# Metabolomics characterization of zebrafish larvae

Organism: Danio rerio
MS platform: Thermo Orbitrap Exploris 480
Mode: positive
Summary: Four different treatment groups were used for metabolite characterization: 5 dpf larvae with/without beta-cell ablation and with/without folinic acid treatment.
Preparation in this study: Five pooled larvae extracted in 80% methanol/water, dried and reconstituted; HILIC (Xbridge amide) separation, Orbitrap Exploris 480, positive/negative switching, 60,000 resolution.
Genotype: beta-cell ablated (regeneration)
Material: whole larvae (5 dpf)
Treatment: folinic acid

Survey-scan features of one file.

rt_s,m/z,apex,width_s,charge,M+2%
148,790.672,1.0e5,7,-,-
148,790.560,1.0e5,5,-,-
148,340.233,9.4e4,3,-,-
148,187.133,9.3e4,4,-,-
148,321.168,9.3e4,6,-,-
148,660.490,9.1e4,5,-,-
149,285.254,3.1e5,5,-,-
149,782.496,2.9e5,6,1,-
149,193.101,2.3e5,4,-,-
149,293.150,1.8e5,5,1,-
149,272.222,1.1e5,7,-,-
149,363.310,1.1e5,8,-,-
149,180.102,1.1e5,5,-,-
149,335.295,7.6e5,10,1,-
149,319.284,1.9e5,7,-,-
149,474.306,1.9e5,5,-,-
149,101.071,1.7e5,2,-,-
149,304.081,1.6e5,3,-,-
149,226.144,1.6e5,5,-,-
149,229.143,1.5e5,8,-,-
149,599.625,1.3e5,10,-,-
149,383.363,1.0e5,5,-,-
149,822.594,8.6e4,27,-,-
149,119.060,8.2e4,6,-,-
150,154.045,7.5e5,5,1,-
150,384.296,6.6e5,5,1,-
150,359.236,4.8e5,9,-,-
150,303.073,4.4e5,5,-,-
150,151.033,4.0e5,8,-,-
150,198.185,4.0e5,8,-,-
150,290.160,3.2e5,6,-,-
150,77.039,3.0e5,4,-,-
150,271.101,3.0e5,3,-,-
150,319.068,2.9e5,5,-,-
150,367.269,2.7e5,6,-,-
150,168.035,2.7e5,5,-,-
150,380.337,2.6e5,7,-,-
150,228.160,1.8e5,11,-,-
150,249.170,1.7e5,7,-,-
150,389.251,1.6e5,4,-,-
150,621.488,1.5e5,5,-,-
150,201.015,1.4e5,5,-,-
150,285.080,1.1e5,3,-,-
150,297.290,1.0e5,11,-,-
150,152.040,9.5e4,3,-,-
150,278.160,9.4e4,5,-,-
151,898.544,5.2e5,5,1,-
151,424.364,3.5e5,8,1,-
151,535.520,3.1e5,7,1,-
151,336.311,3.1e5,9,1,-
151,274.111,3.1e5,5,-,-
151,274.201,2.1e5,11,-,-
151,328.248,2.0e5,13,-,-
151,181.159,2.0e5,5,-,-
151,163.133,1.9e5,9,-,-
151,840.569,1.4e5,7,-,-
151,89.835,1.4e5,6,-,-
151,860.539,1.2e5,15,-,-
151,792.517,1.2e5,7,-,-
151,207.159,9.9e4,5,-,-
151,262.165,9.9e4,3,-,-
151,409.244,8.5e4,4,-,-
151,468.390,4.4e5,9,1,-
151,343.259,3.9e5,5,1,-
151,600.468,2.5e5,7,1,-
151,109.101,2.4e5,7,-,-
151,336.202,1.7e5,5,-,-
151,791.675,1.6e5,10,-,-
151,357.221,1.5e5,7,-,-
151,188.128,1.3e5,5,-,-
151,173.117,1.2e5,7,-,-
151,199.169,1.2e5,6,-,-
151,370.011,1.0e5,9,-,-
151,301.164,1.0e5,5,-,-
151,789.667,9.2e4,14,-,-
151,294.137,8.4e4,6,-,-
152,268.264,8.8e5,7,1,-
152,806.570,5.9e5,5,1,29
152,512.416,4.4e5,7,1,-
152,556.442,3.9e5,7,1,-
152,388.298,3.8e5,11,1,28
152,155.107,3.1e5,6,-,-
152,455.052,2.1e5,3,-,-
152,390.313,2.1e5,9,-,-
152,549.536,1.7e5,7,-,-
152,128.904,1.0e5,13,-,-
152,100.063,9.5e4,8,-,-
153,358.089,5.5e5,5,1,-
153,857.517,4.4e5,5,1,-
153,518.333,3.2e5,5,1,-
153,598.492,3.2e5,6,-,-
153,386.169,1.8e5,5,-,-
153,251.139,1.7e5,5,-,-
153,350.326,1.5e5,10,-,-
153,324.993,9.1e4,4,-,-
153,247.154,8.3e4,5,-,-
153,113.096,8.2e4,6,-,-
153,135.055,8.7e4,5,-,-
154,326.254,5.2e5,5,1,-
154,644.494,1.9e5,7,-,-
